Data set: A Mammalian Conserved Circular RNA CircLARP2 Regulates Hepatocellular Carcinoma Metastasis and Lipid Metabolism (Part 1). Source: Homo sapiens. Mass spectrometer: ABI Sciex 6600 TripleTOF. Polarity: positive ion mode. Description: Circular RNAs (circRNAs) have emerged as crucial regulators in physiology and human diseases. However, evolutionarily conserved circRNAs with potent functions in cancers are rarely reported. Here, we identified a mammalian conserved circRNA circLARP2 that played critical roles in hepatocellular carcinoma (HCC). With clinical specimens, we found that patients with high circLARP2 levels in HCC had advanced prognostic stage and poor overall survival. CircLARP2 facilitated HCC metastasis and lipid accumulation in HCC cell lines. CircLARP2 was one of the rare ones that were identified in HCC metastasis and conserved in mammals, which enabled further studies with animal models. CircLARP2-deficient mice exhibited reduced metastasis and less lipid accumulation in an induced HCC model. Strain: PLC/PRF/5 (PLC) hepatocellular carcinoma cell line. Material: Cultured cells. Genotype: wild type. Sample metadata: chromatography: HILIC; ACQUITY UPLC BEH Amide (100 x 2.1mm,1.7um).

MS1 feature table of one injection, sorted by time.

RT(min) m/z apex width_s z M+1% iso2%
14.84 699.589 8.9e6 8 1 47 13
14.85 673.573 5.5e6 12 - - -
14.85 482.953 4.3e6 7 2 59 -
14.85 631.563 3.8e6 17 1 43 -
14.85 939.788 2.9e6 8 1 74 21
14.85 752.691 2.1e6 7 1 62 20
14.85 964.899 2.1e6 7 1 67 27
14.91 725.605 1.5e6 10 1 49 15
14.94 656.631 3.3e6 7 1 45 -
14.94 657.579 1.7e6 12 1 45 -
14.94 385.346 1.7e6 7 1 33 -
14.94 689.582 1.4e6 6 1 61 -
14.98 638.644 6.4e6 7 1 44 -
14.98 620.633 2.4e6 7 1 41 13
14.99 608.633 1.2e7 7 1 47 10
14.99 630.616 2.5e6 7 - - -
14.99 660.626 2.4e6 6 1 45 -
15.01 698.641 1.8e7 5 1 48 12
15.01 980.277 3.3e6 7 1 97 90
15.01 714.615 1.6e6 5 1 48 -
15.01 288.921 1.6e6 49 - - -
15.03 676.659 1.1e7 7 1 46 13
15.03 640.637 2.2e6 6 1 64 -
15.05 1348.278 2.6e6 5 1 87 51
15.05 852.644 2.3e6 6 1 60 -
15.06 830.662 1.3e7 6 1 51 15
15.06 689.643 3.6e6 6 1 45 -
15.08 862.709 1.6e7 9 1 60 20
15.08 840.727 1.4e7 7 1 66 17
15.08 660.663 9.3e6 8 1 49 15
15.08 266.284 1.5e6 7 - - -
15.09 822.716 2.1e7 8 1 53 18
15.09 688.599 1.1e7 11 1 52 13
15.09 751.763 9.8e6 7 1 51 16
15.09 695.704 7.9e6 9 1 54 13
15.09 737.748 6.5e6 7 1 50 18
15.09 723.732 5.9e6 7 1 57 -
15.09 694.681 4.9e6 11 - - -
15.09 368.388 3.2e6 7 1 28 -
15.09 740.612 2.8e6 9 1 48 -
15.09 292.299 1.7e6 8 - - -
15.11 1300.280 2.0e7 6 1 106 47
15.11 252.268 3.0e6 7 1 21 -
15.13 602.622 9.8e6 7 1 50 11
15.13 1345.338 2.9e6 7 1 117 48
15.13 734.597 2.5e6 9 1 46 -
15.14 282.279 1.4e7 7 1 20 -
15.14 856.713 3.1e6 12 1 45 -
15.14 882.729 2.9e6 8 1 56 -
15.14 310.310 2.5e6 6 - - -
15.14 771.543 1.5e6 7 1 56 -
15.14 802.582 1.5e6 9 1 61 -
15.14 845.745 1.4e6 5 - - -
15.23 886.724 2.2e6 18 1 59 17
15.24 698.641 2.4e6 8 1 46 -
15.28 288.922 1.6e6 46 - - -
15.30 536.437 5.2e6 7 1 45 10
15.35 840.686 3.0e6 7 1 64 21
15.35 817.610 1.6e6 6 1 64 22
15.35 795.629 1.6e6 7 1 65 19
15.38 686.642 1.2e7 7 1 51 12
15.40 647.652 1.3e7 6 - - -
15.40 832.714 1.9e6 14 1 54 18
15.40 1367.899 1.8e6 10 1 84 -
15.42 858.729 2.9e6 15 1 54 16
15.42 1345.917 2.7e6 10 1 85 40
15.42 1362.944 1.9e6 10 1 79 41
15.44 674.641 8.4e6 7 1 45 12
15.44 634.649 4.9e6 7 1 51 10
15.45 622.649 4.4e6 6 1 48 9
15.49 602.623 3.3e6 6 1 47 13
15.51 547.472 6.8e6 17 - - -
15.51 1371.932 5.3e6 11 1 82 37
15.51 1388.959 3.2e6 11 1 88 48
15.51 1393.914 3.1e6 11 1 85 48
15.51 564.607 1.7e6 6 1 41 -
15.54 628.638 2.1e6 7 1 48 11
15.56 664.659 9.0e6 7 1 49 -
15.59 926.756 3.1e6 9 1 54 18
15.61 900.740 1.8e7 10 1 59 18
15.61 941.803 1.4e7 7 1 61 19
15.61 652.659 9.2e6 6 1 51 12
15.61 1397.948 6.6e6 7 1 86 38
15.61 874.724 5.4e6 8 1 61 16
15.61 1414.973 4.9e6 6 1 78 44
15.61 1055.296 3.1e6 6 1 104 63
15.61 1054.296 2.9e6 6 - - -
15.61 1419.928 2.8e6 9 1 81 55
15.61 674.641 2.1e6 6 1 45 -
15.61 661.612 1.5e6 11 1 43 -
15.63 892.716 2.4e6 8 1 67 26
15.63 963.786 1.6e6 7 1 67 21
15.64 701.604 5.4e6 13 1 50 16
15.66 967.819 1.5e7 10 1 65 23
15.66 727.620 1.2e7 7 1 49 14
15.66 989.801 2.4e6 9 1 69 21
15.66 423.383 2.0e6 8 1 27 -
15.66 922.722 1.9e6 10 1 65 -
15.66 522.560 1.7e6 6 1 39 -
15.68 722.665 2.8e6 8 1 49 23
15.68 687.627 2.7e6 6 1 48 12
15.68 743.594 2.5e6 8 1 59 -
15.68 675.589 1.9e6 7 1 48 12
15.68 750.696 1.4e6 8 1 57 21
15.71 1359.932 1.8e6 9 1 72 29
15.73 1447.960 1.5e6 11 1 70 -
15.77 963.728 1.4e6 6 1 61 23
15.77 1008.784 1.4e6 6 1 73 -
15.80 1385.949 2.4e6 11 1 84 40
15.80 740.674 1.4e6 9 1 46 -
15.82 885.672 4.0e6 6 1 73 -
15.82 766.690 3.6e6 10 1 53 -
15.82 666.675 1.6e6 6 1 51 -
15.82 901.646 1.4e6 6 1 76 -
15.82 1473.974 1.4e6 17 1 78 -
15.84 887.687 1.1e7 6 1 62 21
15.84 903.661 9.5e6 6 1 63 26
15.84 681.632 3.7e6 7 1 53 14
15.84 618.654 3.1e6 7 1 45 11
15.84 658.646 3.0e6 6 1 47 -
15.84 738.659 2.5e6 8 1 52 -
15.85 865.705 4.9e6 7 1 59 21
15.85 909.747 3.2e6 8 - - -
15.85 910.760 3.1e6 8 1 56 -
15.85 908.747 2.7e6 8 - - -
15.85 268.299 1.7e6 7 - - -
15.85 863.689 1.7e6 8 - - -
15.85 864.694 1.6e6 7 - - -
15.89 792.706 5.4e6 14 1 52 18
15.89 764.675 3.6e6 15 1 47 -
15.89 1411.966 2.2e6 7 1 82 46
15.89 1428.988 1.6e6 7 - - -
15.91 700.657 7.8e6 6 1 49 14
15.91 1347.931 7.6e6 9 1 92 36
15.91 1364.958 4.2e6 10 1 79 38
15.91 1369.913 3.2e6 9 1 73 45
15.91 1440.989 2.9e6 10 1 104 -
15.91 310.310 2.6e6 12 1 19 -
15.91 292.299 2.5e6 7 - - -
15.91 522.459 1.9e6 11 - - -
15.91 1445.937 1.8e6 14 1 94 -
15.91 722.712 1.7e6 6 - - -
15.93 678.674 1.7e7 6 1 51 13
15.93 642.654 4.5e6 6 1 49 -
15.93 1417.908 3.3e6 7 1 88 58
15.94 264.268 2.4e6 8 1 20 -
15.94 1439.897 1.8e6 13 1 73 49
15.96 1395.928 1.8e7 9 1 86 41
15.96 521.456 4.7e6 12 - - -
15.96 818.721 4.2e6 15 1 56 -
15.96 597.487 3.1e6 11 1 41 -
15.96 550.491 2.0e6 16 - - -
15.96 1411.885 1.4e6 9 1 94 59
15.98 955.818 7.5e6 8 1 68 20
15.98 732.552 3.7e6 61 1 48 -
15.98 1471.953 1.8e6 17 1 80 -
15.99 1450.979 4.9e6 15 - - -
15.99 981.834 4.8e6 8 1 64 27
15.99 367.335 3.3e6 6 1 27 -
15.99 894.809 2.6e6 6 1 66 29
15.99 758.568 2.3e6 60 - - -
15.99 943.817 1.9e6 9 1 84 31
16.01 533.526 1.5e7 7 1 37 6
16.01 815.698 4.5e6 20 - - -
16.01 1467.005 3.8e6 10 1 83 -
16.01 1443.922 3.0e6 10 1 92 -
16.01 920.825 3.0e6 9 1 58 -
16.01 858.729 2.7e6 10 1 50 -
16.02 1446.022 1.2e7 10 1 52 14
16.02 786.599 4.5e6 59 1 50 -
16.02 790.690 3.0e6 16 1 59 -
16.02 623.502 2.5e6 12 1 47 -
16.04 864.696 2.1e6 7 1 66 -
16.04 1437.902 2.0e6 9 1 79 -
16.07 760.583 1.5e7 59 - - -
16.07 816.704 4.5e6 33 1 46 -
16.07 1129.314 4.0e6 6 1 86 56
16.07 1128.314 3.5e6 6 - - -
16.07 788.614 2.9e6 60 - - -
16.07 886.760 2.9e6 13 1 46 14
16.07 746.604 2.6e6 60 - - -
16.07 1493.020 2.1e6 16 1 89 -
16.07 860.743 2.1e6 11 1 54 -
16.09 1447.958 1.3e7 8 1 89 66
16.09 1471.033 7.2e6 11 1 94 45
16.09 1469.936 2.9e6 7 1 66 -
16.09 845.741 2.1e6 19 1 34 -
16.11 599.502 1.7e7 10 1 44 -
16.11 868.736 2.3e6 8 1 54 -
16.11 1014.808 1.6e6 10 1 72 28
16.11 840.705 1.5e6 7 1 76 -
16.14 894.753 5.2e6 8 1 58 -
16.14 866.723 3.3e6 7 1 71 -
16.16 680.690 3.2e6 7 1 53 -
16.16 1361.948 2.8e6 9 1 87 39
16.16 780.706 2.1e6 8 1 52 -
16.16 535.471 1.7e6 10 1 35 -
16.16 752.675 1.4e6 8 1 58 -
16.16 1379.978 1.4e6 10 1 54 -
16.17 1387.963 1.5e7 8 1 84 39
16.17 561.487 1.0e7 11 1 40 11
16.17 1469.020 8.0e6 15 1 101 -
16.17 1409.943 6.0e6 7 1 79 43
16.17 920.769 4.6e6 8 1 65 -
16.17 1473.973 4.0e6 8 1 86 -
16.17 892.738 3.2e6 9 1 78 -
16.17 778.691 2.1e6 9 1 56 -
16.17 1455.004 2.0e6 9 1 45 -
16.17 650.680 1.8e6 6 1 49 -
16.17 1498.059 1.4e6 16 1 63 -
16.17 776.748 1.4e6 7 1 51 -
16.19 1452.998 1.0e7 9 - - -
16.19 1405.992 8.0e6 8 1 52 23
16.19 806.722 3.2e6 12 1 56 17
16.19 724.716 1.5e6 6 1 43 -
16.24 1435.959 4.6e6 9 1 86 48
16.24 991.816 3.0e6 7 1 72 22
16.26 1413.978 1.3e7 9 1 90 44
16.26 1432.008 8.0e6 8 1 59 -
16.26 587.502 5.0e6 11 1 41 -
16.29 995.849 1.1e7 10 1 70 24
16.29 1440.000 5.2e6 8 1 103 45
16.29 755.651 1.9e6 5 1 59 -
16.29 729.635 1.4e6 8 1 56 -
16.31 1021.865 4.5e6 8 1 60 27
16.31 1458.023 3.9e6 7 1 83 -
16.31 715.658 3.2e6 6 1 63 -
16.31 778.726 2.8e6 5 1 47 -
16.31 928.771 2.8e6 10 1 64 29
16.31 451.414 2.7e6 6 1 43 -
16.31 832.738 1.9e6 10 - - -
16.31 902.755 1.7e6 10 1 59 -
16.31 1461.977 1.6e6 7 1 97 72
16.31 918.753 1.6e6 17 1 77 -
16.32 1397.943 7.5e6 9 1 82 -
16.32 761.587 6.5e6 59 - - -
16.32 1349.947 4.2e6 8 1 83 45
16.32 750.695 4.1e6 5 1 47 -
16.32 1445.936 2.8e6 5 1 89 -
16.32 597.487 2.4e6 9 - - -
16.32 1450.054 2.0e6 4 - - -
16.32 752.710 1.7e6 8 - - -
16.32 1047.881 1.5e6 14 1 74 -
16.32 1371.929 1.5e6 10 1 92 -
16.32 804.707 1.4e6 11 - - -
16.34 1392.989 2.0e7 8 1 77 -
16.34 1366.973 3.5e6 6 1 74 36
16.37 387.252 3.5e6 5 - - -
16.37 842.722 3.4e6 14 1 78 -
16.37 327.304 2.6e6 5 - - -
16.37 205.085 2.5e6 6 - - -
16.37 724.680 2.4e6 8 1 67 -
16.37 725.549 2.4e6 6 - - -
16.37 299.272 1.5e6 5 - - -
16.37 305.174 1.5e6 5 - - -
16.38 845.679 9.4e6 5 1 75 24
16.38 1449.041 8.5e6 11 - - -
16.38 767.596 7.6e6 6 1 53 22
16.38 936.778 7.5e6 4 1 68 31
16.38 523.377 7.3e6 5 1 41 -
16.38 922.766 7.1e6 6 1 58 -
16.38 901.645 6.4e6 6 1 87 25
16.38 263.127 5.4e6 5 1 24 -
16.38 795.627 5.1e6 5 1 48 -
16.38 968.768 4.5e6 5 1 62 -
16.38 950.796 4.0e6 7 1 80 -
16.38 657.486 3.8e6 5 1 42 -
16.38 589.424 3.2e6 5 1 50 -
16.38 507.346 3.2e6 6 1 41 -
16.38 219.101 3.2e6 5 - - -
16.38 319.190 3.1e6 6 - - -
16.38 531.491 3.0e6 4 - - -
16.38 617.455 2.8e6 5 1 50 -
16.38 521.362 2.8e6 6 1 44 -
16.38 341.320 2.5e6 6 - - -
16.38 533.507 2.4e6 5 - - -
16.38 453.299 2.4e6 6 - - -
16.38 964.808 2.4e6 7 1 67 -
16.38 203.179 2.4e6 6 - - -
16.38 543.491 2.2e6 5 - - -
16.38 906.732 2.2e6 3 - - -
16.38 1023.818 2.1e6 3 - - -
16.38 700.536 2.0e6 4 - - -
16.38 425.398 2.0e6 5 - - -
16.38 427.283 2.0e6 4 - - -
16.38 313.288 1.9e6 5 - - -
16.38 789.617 1.8e6 22 - - -
16.38 449.413 1.7e6 5 - - -
16.38 388.255 1.7e6 5 - - -
16.38 794.615 1.6e6 3 - - -
16.38 385.236 1.5e6 6 - - -
16.38 277.143 1.5e6 6 - - -
16.38 286.237 1.5e6 95 - - -
16.38 517.475 1.4e6 3 - - -
16.38 325.288 1.4e6 4 - - -
16.39 713.549 1.8e7 5 1 53 16
16.39 671.502 1.6e7 5 1 53 20
16.39 467.315 1.5e7 5 1 30 -
16.39 603.440 1.5e7 6 1 48 16
16.39 535.377 1.5e7 5 1 47 7
16.39 645.486 1.3e7 5 1 60 18
16.39 739.564 1.1e7 6 1 60 19
16.39 577.424 9.4e6 5 1 44 12
16.39 727.564 9.2e6 5 1 60 21
16.39 399.252 9.1e6 6 1 28 -
16.39 659.502 9.0e6 6 1 47 17
16.39 441.299 8.7e6 5 1 28 -
16.39 509.362 8.6e6 6 1 39 -
16.39 591.440 8.4e6 5 1 48 -
16.39 237.112 8.1e6 6 1 25 -
16.39 455.315 7.1e6 5 1 40 -
16.39 667.616 7.0e6 4 1 41 -
16.39 613.570 6.1e6 5 1 59 -
16.39 831.663 6.0e6 5 1 71 30
16.39 373.237 5.6e6 5 - - -
16.39 807.626 5.6e6 5 1 68 -
16.39 545.507 5.4e6 5 1 43 -
16.39 331.190 5.0e6 6 1 32 -
16.39 251.127 4.8e6 6 - - -
16.39 477.445 4.5e6 5 1 26 -
16.39 994.784 4.5e6 5 1 78 -
16.39 753.579 4.2e6 4 1 68 -
16.39 231.101 4.1e6 5 - - -
16.39 685.517 4.0e6 5 1 54 -
16.39 758.736 4.0e6 5 1 61 -
16.39 1479.009 3.7e6 15 - - -
16.39 463.429 3.6e6 4 1 35 -
16.39 481.331 3.5e6 5 - - -
16.39 409.382 3.4e6 5 - - -
16.39 395.366 3.4e6 6 - - -
16.39 643.471 3.2e6 5 1 47 -
16.39 699.533 2.8e6 6 - - -
16.39 776.747 2.7e6 8 1 60 -
16.39 475.429 2.7e6 4 - - -
16.39 439.283 2.7e6 5 - - -
16.39 689.643 2.7e6 9 1 63 -
16.39 217.194 2.6e6 7 - - -
16.39 550.591 2.6e6 5 - - -
16.39 381.242 2.4e6 5 - - -
16.39 1495.034 2.4e6 19 1 103 -
16.39 563.408 2.3e6 5 - - -
16.39 495.346 2.3e6 5 - - -
16.39 711.533 2.3e6 5 - - -
16.39 245.226 2.1e6 6 - - -
16.39 653.601 2.1e6 4 - - -
16.39 423.288 2.0e6 5 - - -
16.39 793.611 1.9e6 4 - - -
16.39 489.445 1.8e6 4 - - -
16.39 449.304 1.8e6 3 - - -
16.39 381.351 1.8e6 6 - - -
16.39 259.241 1.7e6 6 - - -
16.39 211.096 1.7e6 6 - - -
16.39 275.127 1.6e6 6 - - -
16.39 257.226 1.6e6 6 - - -
16.39 313.179 1.6e6 5 - - -
16.39 1503.097 1.6e6 12 1 62 -
16.39 849.675 1.5e6 6 - - -
16.39 612.556 1.4e6 5 - - -
16.39 287.163 1.4e6 4 - - -
16.39 245.117 1.4e6 6 - - -
16.39 421.382 1.4e6 4 - - -
16.40 625.518 3.6e6 20 1 56 -
16.40 784.753 3.1e6 4 1 46 -
16.40 631.470 2.5e6 5 - - -
16.40 235.096 2.4e6 5 - - -
16.40 679.615 2.3e6 6 1 58 -
16.40 623.502 2.3e6 10 - - -
16.40 413.268 2.2e6 6 - - -
16.40 407.366 2.1e6 5 - - -
16.40 726.552 2.1e6 4 - - -
16.40 1476.064 2.0e6 6 - - -
16.40 273.257 1.9e6 5 - - -
16.40 221.116 1.7e6 5 - - -
16.40 396.370 1.7e6 4 - - -
16.40 606.653 1.7e6 4 - - -
16.40 223.096 1.6e6 6 - - -
16.40 231.210 1.5e6 6 - - -
16.40 611.554 1.5e6 3 - - -
16.40 339.304 1.5e6 6 - - -
16.40 249.112 1.4e6 3 - - -
16.40 299.163 1.3e6 8 - - -
16.41 740.675 8.6e6 6 1 44 -
16.41 495.440 6.2e6 8 1 29 -
16.41 523.471 3.2e6 9 - - -
16.41 1203.334 2.9e6 6 1 99 92
16.41 1202.333 2.4e6 5 - - -
16.41 285.257 2.1e6 4 - - -
16.41 744.589 1.9e6 45 - - -
16.41 1022.814 1.7e6 6 - - -
16.43 467.409 3.8e6 7 1 42 -
16.43 1529.111 1.4e6 7 1 74 -
16.44 1465.938 2.1e6 9 1 82 -
16.44 771.645 2.1e6 8 1 41 -
16.44 906.752 1.5e6 6 - - -
16.46 573.487 2.2e7 10 1 44 -
16.46 521.456 1.7e7 8 1 39 -
16.46 493.424 9.1e6 6 1 35 -
16.46 664.695 2.7e6 4 - - -
16.46 370.354 2.2e6 8 - - -
16.46 876.799 1.7e6 6 - - -
